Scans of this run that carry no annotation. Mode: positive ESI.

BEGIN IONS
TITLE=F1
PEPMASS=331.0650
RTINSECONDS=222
187.9926 999
98.9419 618
205.0130 608
159.0254 390
145.9999 203
130.0109 177
285.0781 166
188.9947 156
174.9198 125
206.0143 94
176.9162 93
144.0214 88
127.0581 86
329.0938 66
116.9457 64
132.0262 63
160.0261 61
169.9906 57
118.0147 47
331.0626 41
187.0084 38
142.0048 37
END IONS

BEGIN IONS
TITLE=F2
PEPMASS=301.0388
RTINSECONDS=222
113.0119 999
299.0277 231
256.0663 179
114.0140 119
200.0246 105
197.0476 66
172.9877 59
145.0394 57
186.0505 56
136.0212 53
172.0311 51
172.0121 49
86.0605 46
271.0809 46
299.0877 46
122.9716 45
131.0187 45
246.0330 44
95.9983 40
258.9935 40
272.0821 34
115.0169 33
END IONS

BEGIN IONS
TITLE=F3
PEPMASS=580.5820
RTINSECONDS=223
235.0471 999
207.0637 284
236.0480 184
344.0370 165
179.0791 147
227.0047 92
245.0076 74
229.0591 71
120.0297 68
86.0602 64
455.0820 63
254.0507 57
342.0397 55
199.0278 53
130.0061 51
345.0627 45
324.0194 40
244.0208 39
229.0255 38
233.9927 37
578.0282 37
110.0257 37
END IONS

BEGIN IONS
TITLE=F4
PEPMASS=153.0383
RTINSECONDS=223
153.0382 999
135.0361 221
123.0405 196
106.0368 23
121.0286 22
134.0452 20
108.0251 19
115.9517 19
124.0082 19
110.0172 18
136.0354 18
127.0618 17
83.0234 16
125.0374 16
131.9223 16
122.0330 15
99.0003 14
107.0117 13
137.9955 13
133.0217 10
107.9963 10
124.0490 9
END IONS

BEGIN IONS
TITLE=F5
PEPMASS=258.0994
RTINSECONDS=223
86.0595 999
132.0465 970
127.0591 182
212.1153 125
133.0514 58
87.0613 46
258.1010 30
136.0148 22
107.0062 21
213.1156 19
109.0556 19
128.0628 18
240.1014 13
197.0368 12
212.1507 12
241.1039 12
242.9787 12
154.0072 10
175.0713 10
END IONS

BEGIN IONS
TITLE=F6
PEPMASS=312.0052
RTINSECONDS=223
184.9946 999
266.0179 823
312.0051 757
166.9909 669
212.9768 247
139.9908 215
267.0214 200
248.0156 106
185.9977 96
277.0980 68
167.9905 67
93.0315 58
147.0560 56
165.9846 55
265.9757 55
310.0120 50
213.9804 49
211.0267 34
116.0205 33
181.0011 31
79.0214 30
119.0390 30
END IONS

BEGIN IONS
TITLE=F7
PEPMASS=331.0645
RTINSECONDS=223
98.9417 999
187.9926 933
130.0105 815
205.0132 532
159.0255 281
145.9998 280
285.0771 144
188.9945 140
174.9203 135
118.0141 133
144.0237 130
329.0473 116
116.9457 112
132.0252 103
169.9926 90
176.9131 76
170.0233 74
234.0531 70
160.0287 68
213.0319 68
131.0133 61
117.0062 59
END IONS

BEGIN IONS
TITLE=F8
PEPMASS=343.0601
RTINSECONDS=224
148.0138 999
343.0574 528
222.0190 284
149.0199 127
229.0566 67
86.0617 65
198.0466 63
223.0270 62
223.0605 46
98.9366 43
116.0272 43
217.0360 34
130.0134 33
213.0049 29
169.0903 28
215.0482 28
221.9673 27
162.0193 26
240.9962 26
84.0445 25
256.0851 23
208.0104 22
END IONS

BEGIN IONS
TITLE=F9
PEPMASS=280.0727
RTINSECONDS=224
280.0726 999
161.9884 55
134.0002 48
164.0386 40
251.0716 39
154.0172 32
192.0712 30
230.9928 29
130.0079 28
132.0258 27
162.0268 27
105.0310 27
235.0382 26
236.0136 26
151.0620 24
185.0583 24
165.9612 23
201.0448 22
234.0124 22
86.0599 21
177.0277 21
181.0563 21
END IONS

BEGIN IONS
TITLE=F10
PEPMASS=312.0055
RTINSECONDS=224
184.0015 999
312.0055 997
298.0807 976
133.0047 934
87.0187 683
266.0188 524
88.0018 421
200.1182 390
166.9909 370
183.0972 341
184.9938 325
139.9887 275
115.9876 242
128.0093 231
212.9769 229
156.0167 228
109.0542 125
95.0468 107
120.0309 94
99.0739 92
166.0165 92
213.0415 92
END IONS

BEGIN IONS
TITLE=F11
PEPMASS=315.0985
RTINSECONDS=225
133.0053 999
298.0790 629
183.0987 369
88.0023 299
87.0185 296
183.9994 204
299.0820 115
200.1181 100
115.9854 60
95.0448 59
85.0646 53
109.0553 53
113.0119 49
134.0087 49
184.1010 30
315.0999 24
83.0513 24
81.0350 23
201.1232 21
97.0588 20
165.0996 17
156.0162 16
END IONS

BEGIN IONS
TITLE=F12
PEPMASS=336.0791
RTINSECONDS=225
182.0065 999
136.0190 895
164.9861 322
122.9930 133
118.9989 123
155.0803 76
146.9837 71
137.0214 67
91.0148 66
183.0088 53
165.9903 36
85.0654 31
290.0950 23
95.0449 23
81.0367 19
336.0817 17
154.9824 14
137.0728 12
156.0820 12
END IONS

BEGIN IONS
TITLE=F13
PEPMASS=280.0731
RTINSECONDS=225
280.0727 999
134.0061 96
154.0218 65
235.0849 34
124.0494 33
207.1007 33
161.9858 30
116.0208 28
164.0439 28
237.0074 28
109.0565 28
237.0931 28
168.0324 27
189.0757 27
270.0170 27
118.0149 24
137.0785 24
143.0146 24
216.9320 23
233.0060 23
236.0294 23
168.0582 22
END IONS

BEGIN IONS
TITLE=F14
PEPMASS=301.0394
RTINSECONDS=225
113.0132 999
149.9960 484
104.0096 231
187.0092 143
184.0975 90
135.0625 86
86.0664 80
246.9865 80
132.9808 74
102.0154 66
114.0174 65
145.0434 61
211.0583 54
201.0953 53
254.0646 51
299.0757 50
91.0159 48
130.0099 46
150.0567 46
183.0667 40
184.0510 40
237.9460 40
END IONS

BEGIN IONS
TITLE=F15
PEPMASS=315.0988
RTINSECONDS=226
133.0053 999
298.0792 700
183.0991 396
88.0021 296
87.0183 273
299.0818 116
200.1187 110
183.9995 99
95.0458 80
115.9852 70
184.1026 52
109.0557 47
85.0650 37
134.0073 36
81.0347 27
315.1004 26
83.0505 26
113.0123 17
123.0651 16
300.0836 16
165.0957 15
97.9806 14
END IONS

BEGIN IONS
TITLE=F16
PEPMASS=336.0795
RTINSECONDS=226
182.0063 999
136.0189 927
164.9858 365
122.9923 145
183.0087 110
146.9832 89
118.9983 79
137.0222 62
155.0787 55
91.0155 42
219.0026 40
154.9787 34
327.0639 30
85.0651 28
165.9889 26
156.0812 23
95.0452 23
336.0782 18
290.0922 17
217.0000 15
123.9972 13
320.0500 13
END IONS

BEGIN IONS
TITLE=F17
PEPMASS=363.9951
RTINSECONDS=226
246.9852 999
219.0014 952
336.0117 927
363.9958 210
337.0144 187
220.0035 164
217.9943 143
247.9877 140
165.0022 75
242.9903 39
216.9960 38
190.9919 37
318.9941 36
215.9906 33
333.9992 32
192.0025 31
319.9982 23
129.9742 22
228.9828 21
320.9930 20
338.0156 20
127.9959 18
END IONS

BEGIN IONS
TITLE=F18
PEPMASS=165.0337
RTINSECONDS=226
165.0337 999
147.0314 171
120.0293 153
122.9892 127
122.0320 113
149.0434 101
119.0002 99
152.0307 93
123.0342 67
121.0192 62
84.9256 56
139.0642 52
105.0042 50
160.9964 48
81.0133 46
135.0289 44
111.0409 42
130.9938 42
137.0517 42
132.0146 40
108.0267 32
146.9810 30
END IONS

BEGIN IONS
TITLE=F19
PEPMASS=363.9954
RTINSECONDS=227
336.0126 999
246.9854 965
219.0017 719
363.9954 250
337.0149 211
247.9889 148
220.0049 113
217.9941 112
165.0027 62
242.9926 43
216.9963 32
190.9959 29
228.9836 27
333.9965 26
318.9884 26
127.9978 25
116.0221 25
192.0019 23
130.0091 20
215.9930 18
317.9841 17
338.0172 16
END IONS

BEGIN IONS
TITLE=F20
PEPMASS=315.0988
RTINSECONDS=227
133.0058 999
298.0804 632
183.0986 370
87.0186 262
88.0020 172
200.1213 162
299.0809 133
95.0456 80
184.1032 80
134.0051 76
109.0552 71
115.9843 44
85.0659 42
81.0348 41
183.9989 40
144.0253 40
313.1061 32
165.0981 29
173.9837 28
116.0179 25
200.0287 25
241.9885 23
END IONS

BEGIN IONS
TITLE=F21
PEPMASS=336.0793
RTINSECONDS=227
182.0076 999
136.0179 785
164.9866 423
119.0013 135
137.0258 112
219.0002 103
183.0098 102
122.9930 98
91.0155 95
154.9865 87
146.9858 72
155.0774 66
86.0603 57
130.0097 56
119.9967 53
217.0020 53
165.9877 52
110.0268 40
120.0279 40
297.0027 40
206.0324 38
212.0203 38
END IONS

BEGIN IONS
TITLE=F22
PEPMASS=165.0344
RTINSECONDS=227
120.0316 999
165.0358 783
122.0335 199
147.0329 197
135.0358 166
123.0387 105
121.0314 94
122.9886 91
103.0113 88
110.0162 55
151.9979 55
109.0566 50
107.0013 48
151.0266 42
137.0518 41
161.9893 41
150.0136 39
149.0693 38
137.0397 36
95.0091 34
134.0291 34
104.9967 33
END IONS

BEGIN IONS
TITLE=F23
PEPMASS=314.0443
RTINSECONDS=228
314.0439 999
270.9743 198
241.9840 169
288.9792 141
187.9921 97
242.9927 90
183.0981 73
267.0344 68
188.9933 59
298.0852 50
214.9954 39
225.0288 34
112.0659 33
152.0053 33
143.9836 31
269.0586 29
156.0145 29
165.0344 29
169.0092 28
158.0286 25
184.0261 25
133.0064 24
END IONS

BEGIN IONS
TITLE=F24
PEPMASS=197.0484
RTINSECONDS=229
197.0477 999
169.0662 108
98.0182 78
154.0096 68
124.0576 45
100.0310 27
126.0249 23
158.9620 20
148.0344 19
137.0226 18
139.9877 17
141.0808 15
109.0554 15
174.9808 15
110.9213 13
145.9664 13
155.0605 13
112.0655 13
165.0065 13
152.0399 12
169.0068 12
104.0115 11
END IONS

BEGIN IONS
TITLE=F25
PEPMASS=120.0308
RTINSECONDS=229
120.0309 999
103.0104 103
93.0309 47
102.0040 26
79.0214 21
91.0185 14
76.0006 12
77.0053 11
END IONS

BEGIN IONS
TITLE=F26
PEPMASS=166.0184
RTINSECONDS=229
120.0308 999
166.0179 428
121.0345 211
149.0453 179
123.0392 170
147.0284 124
103.0118 122
122.0310 81
133.9946 64
134.0265 63
149.0104 58
132.0129 57
145.0033 53
84.9232 50
152.0184 47
145.0298 44
135.0427 42
106.0234 40
137.0480 39
123.0028 36
139.0643 36
162.9611 36
END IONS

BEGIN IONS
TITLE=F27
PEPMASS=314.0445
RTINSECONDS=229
314.0444 999
288.9798 226
270.9747 219
242.9928 201
215.9916 196
241.9888 119
187.9947 115
298.0844 87
214.9946 68
188.9930 66
251.9713 64
87.0188 62
167.0426 62
177.9916 48
269.0529 48
210.9933 47
142.0066 46
164.9895 45
301.0211 45
260.9740 44
133.0052 43
217.0002 42
END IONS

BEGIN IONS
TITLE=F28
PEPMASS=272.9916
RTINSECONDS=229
245.0074 999
217.0006 326
218.0061 263
246.0106 154
242.9934 132
215.9913 67
243.9991 56
272.9907 55
219.0091 53
188.9958 21
127.9998 17
241.9854 14
254.9957 14
191.0071 13
189.9868 12
166.9926 12
214.9898 11
131.9909 10
END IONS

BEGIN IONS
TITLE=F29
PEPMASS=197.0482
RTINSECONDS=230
197.0484 999
154.0122 113
124.0592 111
98.0173 110
169.0663 66
141.0828 53
155.0167 23
81.0354 22
127.0340 19
111.9855 18
167.9574 18
110.0226 17
109.0058 16
153.0006 16
85.0243 15
151.0611 15
113.0237 14
136.9927 14
133.9098 14
84.0471 12
138.0206 12
179.0413 12
END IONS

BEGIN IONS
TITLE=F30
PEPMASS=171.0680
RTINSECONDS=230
153.0644 999
135.0619 531
111.0694 179
97.0240 144
95.0454 128
154.0687 113
111.0339 105
171.0657 91
83.0507 89
107.0390 62
136.0664 60
93.0296 46
143.0612 35
86.0581 32
152.0470 31
81.0378 30
147.9513 30
122.0291 28
112.0155 27
122.9918 27
114.0422 23
130.9109 23
END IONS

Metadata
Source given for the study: Escherichia coli
Acquired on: maXis 4G
Preparation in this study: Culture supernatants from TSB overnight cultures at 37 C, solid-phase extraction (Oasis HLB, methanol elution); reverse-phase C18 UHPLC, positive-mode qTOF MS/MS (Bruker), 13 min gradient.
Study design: Bacterial community cultures and isolates grown from American Gut stool swabs dominated by bloom organisms (mostly E. coli) were profiled by LC-MS of supernatants. The study asks which molecules overlap between cultured blooms and stool samples.
Extract: solid-phase extraction, methanol eluate
Material: culture supernatant
Medium: tryptic soy broth
Study: AMG Bloom Attack
Tags: bacteria, cultures, bloom
